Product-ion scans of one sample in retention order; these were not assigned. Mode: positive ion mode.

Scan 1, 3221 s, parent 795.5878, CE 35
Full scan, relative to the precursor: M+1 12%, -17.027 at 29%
BIG PEAKS, above 40% of base peak: [616.482]
MID-SIZE PEAKS, 10-40%: [598.571 498.338 503.689 705.609 654.737 767.522 785.802 499.202 597.023 613.598 777.281 615.480 760.298 295.214 654.126 489.303 488.308 515.930 777.985]
SMALL PEAKS, below 10%: [751.468 317.299 580.747 500.558 519.791 755.376 749.453 485.423 381.127 775.694 666.378 431.305 502.953 336.368 511.555 437.207]

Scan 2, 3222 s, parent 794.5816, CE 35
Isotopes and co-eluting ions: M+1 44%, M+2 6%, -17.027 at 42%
BIG PEAKS, above 40% of base peak: [615.486]
MID-SIZE PEAKS, 10-40%: [653.528]
SMALL PEAKS, below 10%: [786.081 396.784 736.255 759.367 378.309 597.593 335.364 500.585 502.313 417.499 593.631 671.065 771.633 488.876 741.253 776.231 553.626 360.109 735.291 737.494 471.262 492.269 391.415 666.000 541.128 443.202 629.560 699.592 611.549 343.217]

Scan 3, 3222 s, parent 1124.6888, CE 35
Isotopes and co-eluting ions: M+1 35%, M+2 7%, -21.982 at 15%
BIG PEAKS, above 40% of base peak: [1066.547]
MID-SIZE PEAKS, 10-40%: [1106.642]
SMALL PEAKS, below 10%: [995.624 1096.798 1067.487 1106.003 1038.730]

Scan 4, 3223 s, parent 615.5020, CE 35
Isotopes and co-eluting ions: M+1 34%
BIG PEAKS, above 40% of base peak: [597.449]
MID-SIZE PEAKS, 10-40%: [523.466 541.507 505.400]
SMALL PEAKS, below 10%: [337.301 545.304 531.564 559.412 503.446 579.459 489.364 491.420 335.389 317.366 519.433 411.223 517.444 415.371 449.178 417.457 403.312 557.621 339.328 408.324 333.386 357.432 459.378 301.247 453.478 463.324 391.464 361.414 261.195 375.311 319.298 461.469]

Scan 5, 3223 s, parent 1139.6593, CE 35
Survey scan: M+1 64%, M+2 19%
BIG PEAKS, above 40% of base peak: [1081.551]
MID-SIZE PEAKS, 10-40%: [1121.535]
SMALL PEAKS, below 10%: [1010.464 1082.608 1053.539 1111.583]

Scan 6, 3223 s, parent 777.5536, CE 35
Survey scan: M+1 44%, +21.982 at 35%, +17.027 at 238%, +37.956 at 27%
BIG PEAKS, above 40% of base peak: [553.487 615.511]
MID-SIZE PEAKS, 10-40%: [363.373 702.159 731.727 759.380 723.506 703.233 442.265 521.303 396.191 489.206]
SMALL PEAKS, below 10%: [510.266 498.147 451.317 453.184 627.411 584.884 700.194 638.043 714.189 569.557 423.133 499.165 383.316 639.543 741.420 678.793 749.214 613.215 275.076 336.277 448.499 345.994 597.416 512.371]

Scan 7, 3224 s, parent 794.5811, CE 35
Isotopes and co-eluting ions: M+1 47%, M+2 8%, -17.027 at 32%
BIG PEAKS, above 40% of base peak: [615.460]
MID-SIZE PEAKS, 10-40%: [736.373 569.628 519.906 431.524]
SMALL PEAKS, below 10%: [701.856 758.853 491.200 487.526 423.285 337.358 748.688 602.419 593.371 476.830 654.161 655.931 293.211 497.289 735.047 778.067 634.567 616.098 502.287 503.422 471.789 653.143 406.136 514.574 531.211 765.254 597.165 696.516 513.737 682.530 486.303]

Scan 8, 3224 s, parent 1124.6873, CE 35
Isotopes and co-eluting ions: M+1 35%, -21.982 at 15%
BIG PEAKS, above 40% of base peak: [1066.611]
MID-SIZE PEAKS, 10-40%: [1065.668 1106.655]
SMALL PEAKS, below 10%: [1105.760 995.617 1038.659 994.758 1096.662 1067.505 864.492]

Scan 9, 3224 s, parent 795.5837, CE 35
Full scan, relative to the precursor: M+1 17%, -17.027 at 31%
BIG PEAKS, above 40% of base peak: [616.527]
MID-SIZE PEAKS, 10-40%: [654.363 615.707 776.866 656.579 777.586 411.111 317.664 760.329 685.659]
SMALL PEAKS, below 10%: [508.136 335.299 381.440 665.789 733.570 754.380 766.879 485.125 525.298 534.322 504.351 681.712 386.063 243.103 593.406 631.967 363.881 735.942 620.528 523.411 555.198 667.721 597.596 528.206 315.142 556.411]

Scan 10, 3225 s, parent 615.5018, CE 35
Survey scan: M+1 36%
BIG PEAKS, above 40% of base peak: [597.416 523.559]
MID-SIZE PEAKS, 10-40%: [541.420 505.538 531.556 559.484]
SMALL PEAKS, below 10%: [503.338 517.433 337.342 545.401 579.539 335.338 491.455 317.301 489.329 408.394 417.437 283.329 477.348 573.425 261.271 315.297 449.203 385.362 357.366 557.471 343.256 371.357 241.263 461.367 425.257 351.396 393.370 375.321 329.387 413.441]

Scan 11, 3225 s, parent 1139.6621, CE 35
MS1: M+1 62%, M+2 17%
BIG PEAKS, above 40% of base peak: [1081.538]
MID-SIZE PEAKS, 10-40%: [1121.599]
SMALL PEAKS, below 10%: [1010.528 1111.522 1082.631 1053.504]

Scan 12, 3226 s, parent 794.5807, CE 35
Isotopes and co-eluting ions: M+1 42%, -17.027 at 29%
BIG PEAKS, above 40% of base peak: [615.417]
MID-SIZE PEAKS, 10-40%: [597.628 776.331 735.479 505.674 741.267]
SMALL PEAKS, below 10%: [501.964 725.681 598.357 613.868 653.800 736.629 496.352 662.313 503.508 360.759 471.066 617.626 538.483 593.945 766.088 491.426 720.590 777.443 590.148 510.319 738.542 427.324 520.256 400.050 654.475 681.286 323.354 635.117 595.453 517.221]

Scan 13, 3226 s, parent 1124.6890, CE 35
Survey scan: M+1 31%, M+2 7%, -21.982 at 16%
BIG PEAKS, above 40% of base peak: [1066.601]
MID-SIZE PEAKS, 10-40%: [1106.635 1065.738]
SMALL PEAKS, below 10%: [995.525 1105.744 1096.600 1067.622 1038.600 994.666 1062.719]

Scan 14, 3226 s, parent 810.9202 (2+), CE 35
BIG PEAKS, above 40% of base peak: [736.569 680.042]
MID-SIZE PEAKS, 10-40%: [788.120 1164.508 722.614]
SMALL PEAKS, below 10%: [666.099 793.227 1165.550 1221.505 737.465 680.928 1065.486 1222.587 994.463 788.933 1066.478 308.353 794.080 801.641 538.208 1166.503 727.624]

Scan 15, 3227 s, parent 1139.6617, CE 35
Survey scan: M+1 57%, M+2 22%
BIG PEAKS, above 40% of base peak: [1081.558]
MID-SIZE PEAKS, 10-40%: [1121.538]
SMALL PEAKS, below 10%: [1010.450 1082.682 1053.559 1111.681]

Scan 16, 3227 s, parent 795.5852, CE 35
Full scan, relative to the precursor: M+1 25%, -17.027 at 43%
BIG PEAKS, above 40% of base peak: [616.437]
MID-SIZE PEAKS, 10-40%: [602.240 654.623 736.378 737.385 664.314 675.475 748.538 765.580 553.826 408.417 759.829 478.272]
SMALL PEAKS, below 10%: [760.467 566.361 319.250 752.632 691.279 429.271 598.428 570.247 734.749 630.948 778.479 449.157 405.280 455.797 777.588 313.355 482.332 609.477 379.333 533.443 779.852 467.371 511.490]

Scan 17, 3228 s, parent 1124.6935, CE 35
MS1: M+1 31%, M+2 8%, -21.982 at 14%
BIG PEAKS, above 40% of base peak: [1066.627]
MID-SIZE PEAKS, 10-40%: [1065.815 1106.560]
SMALL PEAKS, below 10%: [995.600 1105.778 1096.608 1067.585 1038.682 994.691 864.588]

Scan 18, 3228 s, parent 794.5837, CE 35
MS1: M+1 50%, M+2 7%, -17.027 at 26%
BIG PEAKS, above 40% of base peak: [615.412]
MID-SIZE PEAKS, 10-40%: [337.254 679.789 502.533 548.029 735.292 653.449 776.418 317.282 659.153 654.741 759.305]
SMALL PEAKS, below 10%: [503.797 712.403 576.522 597.650 704.203 592.173 749.366 626.314 777.603 723.818 434.396 480.712 611.571 264.996 487.231 435.658 748.281 497.226 295.276 655.344 732.371 478.374 675.231 605.381]

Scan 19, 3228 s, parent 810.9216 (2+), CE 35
BIG PEAKS, above 40% of base peak: [736.362 680.062 737.021]
MID-SIZE PEAKS, 10-40%: [788.042 1164.478 666.070 722.590 1165.490 1221.482 793.150 1065.369]
SMALL PEAKS, below 10%: [680.924 1066.477 994.377 1222.561 794.146 801.763 728.133 789.021 723.458 439.096 1166.487 308.291 779.992 1358.576 727.436 1223.623 555.223 671.164 763.813 995.457 609.599 456.255 478.419]

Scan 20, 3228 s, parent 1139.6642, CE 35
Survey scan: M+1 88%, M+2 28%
BIG PEAKS, above 40% of base peak: [1081.531]
MID-SIZE PEAKS, 10-40%: [1121.597]
SMALL PEAKS, below 10%: [1010.550 1111.588 1053.528 1082.674]

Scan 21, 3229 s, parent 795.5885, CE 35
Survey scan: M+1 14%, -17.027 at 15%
BIG PEAKS, above 40% of base peak: [777.484 616.606 615.946 436.273 654.573 246.187 537.640 760.255 478.697]
MID-SIZE PEAKS, 10-40%: [656.448 505.307 736.419 490.492 683.653 742.417 390.322 695.356 497.335 584.468 511.478 434.214 613.634 504.682 583.444 663.285 553.609 445.687 506.548 329.035 664.424 750.749 601.448 470.060 676.764 757.345 262.246]

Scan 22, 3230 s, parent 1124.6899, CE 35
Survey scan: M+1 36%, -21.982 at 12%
BIG PEAKS, above 40% of base peak: [1066.591]
MID-SIZE PEAKS, 10-40%: [1106.704 1065.789]
SMALL PEAKS, below 10%: [995.582 1105.973 1038.616 1067.513 1096.589 864.421]

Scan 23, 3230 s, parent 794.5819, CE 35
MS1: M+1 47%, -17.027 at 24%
BIG PEAKS, above 40% of base peak: [615.427]
MID-SIZE PEAKS, 10-40%: [653.697 735.223 519.264 785.154 547.322 497.485 671.056 506.351]
SMALL PEAKS, below 10%: [669.523 771.234 555.708 781.005 654.598 553.290 471.165 525.452 617.147 499.463 620.438 582.446 626.269 749.563 498.279 542.476 502.443 580.804 583.722 424.298 281.197 527.337 541.084 640.040 491.998 251.158 777.954]

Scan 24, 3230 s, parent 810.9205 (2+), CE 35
BIG PEAKS, above 40% of base peak: [736.559]
MID-SIZE PEAKS, 10-40%: [679.809 680.432 788.114 1164.449 666.047 722.612 1165.545 737.389]
SMALL PEAKS, below 10%: [1221.524 1065.452 793.235 994.569 1222.606 727.729 801.546 1066.450 308.202 728.362]

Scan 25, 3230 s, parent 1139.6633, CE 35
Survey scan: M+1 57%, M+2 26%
BIG PEAKS, above 40% of base peak: [1081.542]
MID-SIZE PEAKS, 10-40%: [1121.594]
SMALL PEAKS, below 10%: [1010.493 1082.611 1053.677 1111.733]

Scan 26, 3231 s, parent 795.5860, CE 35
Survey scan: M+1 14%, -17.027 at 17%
BIG PEAKS, above 40% of base peak: [615.603 554.254 616.656 757.143 759.963 736.624]
MID-SIZE PEAKS, 10-40%: [708.938 558.646 503.438 777.444 742.737 278.285 489.988 753.674 766.776 629.519 481.278 764.339 669.220 539.445 222.973 598.261 693.742 306.237 493.438 373.689 751.415 502.275 651.981]
SMALL PEAKS, below 10%: [778.526 750.249 368.062 709.705 534.912 711.361 598.964]

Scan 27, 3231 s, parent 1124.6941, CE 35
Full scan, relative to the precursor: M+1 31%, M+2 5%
BIG PEAKS, above 40% of base peak: [1066.638]
MID-SIZE PEAKS, 10-40%: [1065.789 1106.636]
SMALL PEAKS, below 10%: [995.595 1105.853 1038.647 1096.548 1067.667 994.681]

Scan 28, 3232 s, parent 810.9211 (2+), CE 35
BIG PEAKS, above 40% of base peak: [736.536]
MID-SIZE PEAKS, 10-40%: [679.825 680.441 1164.520 666.043 1165.575 787.841 737.409]
SMALL PEAKS, below 10%: [1065.446 788.578 793.144 723.097 722.389 1221.504 994.504 1222.516 728.050 1166.569 727.407 794.049 308.217 1066.519 780.302 666.898 995.444]

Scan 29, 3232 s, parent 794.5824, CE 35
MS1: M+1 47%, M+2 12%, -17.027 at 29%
BIG PEAKS, above 40% of base peak: [615.521]
MID-SIZE PEAKS, 10-40%: [735.481 378.451 653.637 776.046 492.662 759.488 483.550 419.215 502.458 675.356]
SMALL PEAKS, below 10%: [555.302 699.605 658.035 329.020 347.388 523.304 777.476 473.271 592.239 503.323 723.261 709.717 732.770 658.864 527.310 611.742 745.578 589.571 514.396 471.430 766.365 575.492 748.589 561.379 457.267]

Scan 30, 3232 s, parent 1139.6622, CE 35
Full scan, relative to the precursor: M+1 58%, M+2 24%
BIG PEAKS, above 40% of base peak: [1081.558]
MID-SIZE PEAKS, 10-40%: [1121.544]
SMALL PEAKS, below 10%: [1010.537 1082.541 1053.520 1111.535]

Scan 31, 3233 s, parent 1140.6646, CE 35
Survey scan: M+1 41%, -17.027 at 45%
BIG PEAKS, above 40% of base peak: [1082.564 1122.568]
MID-SIZE PEAKS, 10-40%: [1081.573]
SMALL PEAKS, below 10%: [1121.595 1011.466 1054.680]

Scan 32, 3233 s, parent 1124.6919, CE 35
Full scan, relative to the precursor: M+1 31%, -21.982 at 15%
BIG PEAKS, above 40% of base peak: [1066.599]
MID-SIZE PEAKS, 10-40%: [1106.575 1065.591]
SMALL PEAKS, below 10%: [995.563 1105.747 1067.582 1038.638 1096.755 864.393 994.538]

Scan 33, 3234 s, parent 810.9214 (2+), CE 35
BIG PEAKS, above 40% of base peak: [736.548 680.056]
MID-SIZE PEAKS, 10-40%: [1164.464 788.122 666.058 722.599 1165.424 737.380]
SMALL PEAKS, below 10%: [1065.482 1221.502 793.197 994.458 727.539 681.003 1222.550 1066.474 794.009 723.561 801.247 728.277 789.034 995.481 1166.539 439.178]

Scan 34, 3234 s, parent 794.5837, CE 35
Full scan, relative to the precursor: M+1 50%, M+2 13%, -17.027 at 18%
BIG PEAKS, above 40% of base peak: [615.529 653.528]
MID-SIZE PEAKS, 10-40%: [735.206 784.924 553.355 749.747 613.630 670.762 571.983 335.117 682.565 502.380 531.766 351.154 513.196]
SMALL PEAKS, below 10%: [785.560 337.133 650.999 379.706 597.857 629.921 659.220 592.465 488.438 759.199 504.387 543.218 559.496 547.117 497.225 794.577 533.697 498.347 776.330 756.781 517.379]

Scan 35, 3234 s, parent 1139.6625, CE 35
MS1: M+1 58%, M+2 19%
BIG PEAKS, above 40% of base peak: [1081.558]
MID-SIZE PEAKS, 10-40%: [1121.541]
SMALL PEAKS, below 10%: [1010.517 1082.604 1053.597 1111.538]

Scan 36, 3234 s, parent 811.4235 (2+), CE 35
BIG PEAKS, above 40% of base peak: [736.848 680.367]
MID-SIZE PEAKS, 10-40%: [737.539 1165.455 788.320 666.274 722.833]
SMALL PEAKS, below 10%: [1164.498 1066.463 1222.522 788.928 1166.496 793.357 1065.440 794.165 723.547 995.472 1223.607 1221.619 666.993 681.363 671.561 728.616 789.570 727.803 994.337]

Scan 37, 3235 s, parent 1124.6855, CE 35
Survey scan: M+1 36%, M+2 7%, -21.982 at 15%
BIG PEAKS, above 40% of base peak: [1066.585]
MID-SIZE PEAKS, 10-40%: [1065.649 1106.605]
SMALL PEAKS, below 10%: [995.602 1105.706 1038.633 1096.700 1067.603 994.844 864.486]

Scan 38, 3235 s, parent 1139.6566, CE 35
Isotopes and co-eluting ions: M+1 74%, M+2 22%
BIG PEAKS, above 40% of base peak: [1081.542 1121.604]
SMALL PEAKS, below 10%: [1053.598 1111.695 1010.533 1082.560]

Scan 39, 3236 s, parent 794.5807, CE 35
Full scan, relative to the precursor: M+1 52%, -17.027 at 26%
BIG PEAKS, above 40% of base peak: [615.554 570.128 653.342 317.295 735.473 654.001 682.568]
MID-SIZE PEAKS, 10-40%: [548.002 749.056 551.156 525.085 440.099 435.445 756.555 280.334 361.330 759.313 512.308 627.751 337.177 568.674 758.433 702.669 666.239 471.259 620.333 597.447]
SMALL PEAKS, below 10%: [511.442 657.336 611.457 549.487 473.044 378.043 522.480 283.338 489.192]

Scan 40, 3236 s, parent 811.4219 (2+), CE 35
BIG PEAKS, above 40% of base peak: [736.810 680.232]
MID-SIZE PEAKS, 10-40%: [737.468 788.552 681.019 1165.519 722.783 666.308]
SMALL PEAKS, below 10%: [794.047 1164.537 1222.495 1066.536 802.137 728.142 1166.510 666.931 793.295 1221.390 723.712 1065.547 1067.582 308.161 995.506 1223.568 1359.570 994.663 780.378 1038.147]

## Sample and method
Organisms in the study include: Solanum lycopersicum, Solanum peruvianum, Solanum pennellii, Solanum galapagense
Mass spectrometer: LTQ-FT (Thermo Fisher Scientific)
Run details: organism: Solanum galapagense; cultivar: LA1408; tissue: fruit
Study: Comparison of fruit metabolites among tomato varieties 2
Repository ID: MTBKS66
